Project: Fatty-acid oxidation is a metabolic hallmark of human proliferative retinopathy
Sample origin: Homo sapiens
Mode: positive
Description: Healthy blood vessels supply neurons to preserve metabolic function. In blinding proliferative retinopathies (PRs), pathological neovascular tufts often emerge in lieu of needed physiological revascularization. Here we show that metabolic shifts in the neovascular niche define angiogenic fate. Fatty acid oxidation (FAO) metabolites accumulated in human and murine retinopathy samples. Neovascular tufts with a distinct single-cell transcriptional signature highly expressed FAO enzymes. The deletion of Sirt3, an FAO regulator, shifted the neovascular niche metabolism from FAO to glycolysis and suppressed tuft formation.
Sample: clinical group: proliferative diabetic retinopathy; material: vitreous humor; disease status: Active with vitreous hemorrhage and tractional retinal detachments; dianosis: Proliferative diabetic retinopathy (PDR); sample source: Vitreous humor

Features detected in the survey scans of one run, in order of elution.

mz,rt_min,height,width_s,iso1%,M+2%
172.956,5.81,1.2e6,3,-,-
165.113,5.81,5.4e5,24,-,-
174.953,5.81,3.5e5,3,-,-
368.425,5.82,1.4e6,4,24,3
262.038,5.82,4.6e5,5,12,-
517.137,5.82,2.5e5,10,-,-
296.169,5.82,2.8e5,3,-,-
139.050,5.83,2.0e5,5,-,-
224.113,5.83,1.8e5,6,-,-
286.310,5.83,1.3e5,4,-,-
571.429,5.84,2.3e5,3,53,-
214.084,5.84,1.6e5,24,-,-
246.095,5.85,3.9e5,5,-,-
270.315,5.85,2.1e5,4,18,-
182.048,5.85,1.5e5,5,-,-
188.054,5.85,1.3e5,4,-,-
358.368,5.85,1.2e5,4,-,-
340.394,5.86,2.8e5,3,28,-
202.216,5.86,1.9e5,4,-,-
256.263,5.86,1.8e5,5,20,-
228.269,5.86,1.1e5,5,-,-
118.065,5.87,1.2e6,9,-,-
288.290,5.87,1.4e5,18,-,-
227.175,5.88,1.1e6,2,10,-
154.990,5.88,9.9e5,2,-,-
131.930,5.88,9.4e5,2,-,-
139.988,5.88,7.2e5,2,-,-
213.983,5.88,3.3e5,4,-,-
111.020,5.88,3.2e5,3,-,-
133.927,5.88,2.5e5,2,-,-
328.892,5.88,2.2e5,3,-,-
141.983,5.88,2.1e5,4,-,-
89.507,5.88,2.0e5,4,-,-
110.521,5.88,1.7e5,5,-,-
527.849,5.88,1.6e5,3,-,-
169.977,5.88,1.5e5,2,-,-
128.951,5.88,1.4e5,2,-,-
215.980,5.88,1.2e5,6,-,-
303.884,5.88,1.1e5,3,-,-
130.966,5.88,1.0e5,3,-,-
170.092,5.89,4.9e5,3,6,-
258.279,5.89,4.3e5,4,14,-
165.113,5.90,5.7e5,31,-,-
372.243,5.90,2.5e5,4,31,-
619.164,5.90,1.0e5,4,33,-
159.969,5.91,1.5e6,2,-,-
287.889,5.91,1.0e6,3,-,-
180.990,5.91,9.0e5,2,-,-
114.091,5.91,8.3e5,15,-,-
97.969,5.91,6.6e5,2,-,-
139.963,5.91,6.0e5,2,-,-
186.981,5.91,5.5e5,2,-,-
430.389,5.91,5.1e5,4,26,-
328.915,5.91,4.6e5,3,-,-
109.022,5.91,4.4e5,3,-,-
318.886,5.91,4.0e5,3,-,-
181.988,5.91,3.9e5,8,-,-
112.018,5.91,3.5e5,3,-,-
242.284,5.91,3.4e5,4,13,-
140.996,5.91,3.3e5,2,-,-
99.512,5.91,3.3e5,2,-,-
140.962,5.91,2.8e5,4,-,-
358.228,5.91,2.7e5,4,19,-
97.514,5.91,2.7e5,2,-,-
183.986,5.91,2.6e5,2,-,-
277.860,5.91,2.4e5,4,-,-
233.190,5.91,2.2e5,4,17,-
142.959,5.91,2.2e5,2,-,-
305.899,5.91,1.9e5,4,-,-
295.870,5.91,1.9e5,5,-,-
557.413,5.91,1.8e5,5,58,-
170.961,5.91,1.5e5,4,-,-
214.095,5.91,1.4e5,15,-,-
308.858,5.91,1.4e5,5,-,-
98.014,5.91,1.4e5,3,-,-
145.954,5.91,1.4e5,2,-,-
99.013,5.91,1.3e5,3,-,-
312.362,5.92,4.2e5,4,24,-
200.237,5.92,3.3e5,4,13,-
272.258,5.92,2.3e5,4,-,-
344.212,5.92,1.0e5,4,-,-
365.105,5.93,1.1e6,6,12,-
266.075,5.93,5.8e5,3,-,-
244.093,5.93,4.7e5,4,11,-
245.186,5.93,4.1e5,4,16,-
122.096,5.93,2.4e5,49,-,-
428.373,5.93,1.7e5,4,26,-
89.034,5.93,1.6e5,4,-,-
318.300,5.93,1.3e5,5,-,-
186.221,5.94,3.9e5,18,-,-
252.243,5.94,1.4e5,4,-,-
340.259,5.96,2.7e5,5,23,-
138.995,5.96,1.6e6,4,3,-
402.358,5.96,3.7e5,4,30,-
224.012,5.96,2.6e5,6,-,-
388.254,5.96,2.3e5,10,15,-
212.118,5.96,1.4e5,4,-,-
142.991,5.96,1.1e5,10,-,-
230.248,5.98,9.5e5,5,14,-
231.170,5.98,8.9e5,4,11,-
284.331,5.98,2.6e5,4,19,-
593.442,5.98,2.0e5,4,66,-
230.140,5.99,5.9e5,84,-,-
300.165,5.99,2.5e5,6,12,-
293.063,5.99,1.9e5,6,-,-
152.043,5.99,1.3e5,4,-,-
80.948,5.99,1.0e5,8,-,-
185.103,6.00,1.2e5,4,-,-
118.065,6.01,1.0e6,8,-,-
278.248,6.02,1.1e6,4,19,-
290.269,6.02,3.5e5,5,23,-
490.817,6.02,1.4e5,4,-,-
339.207,6.02,8.2e5,4,19,-
219.174,6.02,3.0e5,4,13,-
217.154,6.03,1.1e6,4,10,-
342.264,6.03,6.1e5,3,18,-
221.045,6.03,1.5e5,7,-,-
244.227,6.03,1.1e5,4,-,-
87.055,6.04,5.6e5,10,-,-
199.063,6.04,1.4e5,6,-,-
172.956,6.05,1.5e6,2,-,-
114.091,6.05,7.6e5,6,-,-
131.930,6.05,5.1e5,2,-,-
174.953,6.05,4.1e5,2,-,-
128.018,6.05,3.7e5,2,-,-
200.201,6.05,1.7e5,4,-,-
214.095,6.05,1.5e5,12,-,-
133.927,6.05,1.4e5,4,-,-
110.522,6.05,1.0e5,4,-,-
294.243,6.06,1.7e5,4,23,-
188.152,6.07,3.8e5,4,-,-
263.074,6.07,3.3e5,8,-,-
140.143,6.07,1.8e5,4,-,-
579.426,6.07,1.7e5,12,69,-
326.938,6.07,1.3e5,6,-,-
128.131,6.07,1.1e5,4,-,-
124.087,6.08,1.5e6,12,-,-
112.050,6.08,4.0e5,4,-,-
251.075,6.08,1.0e5,5,-,-
171.149,6.09,1.6e6,2,-,-
98.512,6.09,1.3e6,2,-,-
184.985,6.09,1.0e6,3,5,-
220.968,6.09,9.6e5,4,-,-
87.055,6.09,6.4e5,2,-,-
261.994,6.09,2.9e5,3,-,-
89.507,6.09,2.6e5,2,-,-
290.224,6.09,1.1e5,3,-,-
299.889,6.09,1.1e5,6,-,-
108.011,6.09,4.1e5,5,-,-
130.156,6.09,2.9e5,4,17,-
258.108,6.09,2.0e5,4,-,-
127.021,6.09,1.4e5,5,-,-
429.970,6.09,1.2e5,3,-,-
304.956,6.09,1.2e5,5,-,-
451.952,6.09,1.1e5,4,-,-
182.190,6.10,4.9e5,4,15,-
251.036,6.10,1.9e5,4,-,-
167.048,6.10,1.5e5,4,-,-
398.033,6.10,1.4e5,4,-,-
327.206,6.10,1.2e5,3,-,-
523.048,6.10,1.2e5,3,-,-
214.085,6.10,9.9e4,6,-,-
148.004,6.11,6.3e5,5,-,-
280.090,6.11,1.9e5,5,-,-
343.063,6.11,1.4e5,5,-,-
261.971,6.11,1.3e5,5,-,-
463.979,6.11,1.1e5,3,-,-
316.982,6.12,2.0e5,3,-,-
420.015,6.12,1.7e5,5,-,-
381.079,6.12,1.4e5,5,-,-
467.137,6.12,1.0e5,4,-,-
169.986,6.13,1.1e6,4,-,-
228.269,6.13,5.5e5,3,15,-
349.110,6.13,3.1e5,4,23,-
205.068,6.13,2.0e5,8,-,-
615.455,6.13,1.8e5,5,85,-
300.290,6.14,1.7e5,4,22,-
200.092,6.14,1.7e5,4,-,-
167.013,6.14,1.4e5,75,-,-
416.316,6.14,1.3e5,4,-,-
157.170,6.14,1.2e5,16,-,-
83.060,6.15,1.2e6,26,-,-
101.071,6.15,7.6e5,7,-,-
364.121,6.15,3.5e5,4,-,-
147.984,6.16,1.7e5,19,-,-
172.956,6.16,1.1e6,2,-,-
110.020,6.16,9.3e5,3,-,-
98.512,6.16,6.9e5,2,-,-
159.969,6.16,5.1e5,3,-,-
131.930,6.16,3.7e5,2,-,-
154.990,6.16,3.5e5,2,-,-
174.953,6.16,3.3e5,2,-,-
181.988,6.16,2.5e5,2,-,-
139.963,6.16,2.4e5,2,-,-
97.969,6.16,2.3e5,3,-,-
140.962,6.16,2.0e5,2,-,-
186.981,6.16,1.9e5,3,-,-
143.959,6.16,1.9e5,2,-,-
213.983,6.16,1.6e5,2,-,-
96.044,6.16,1.5e5,5,-,-
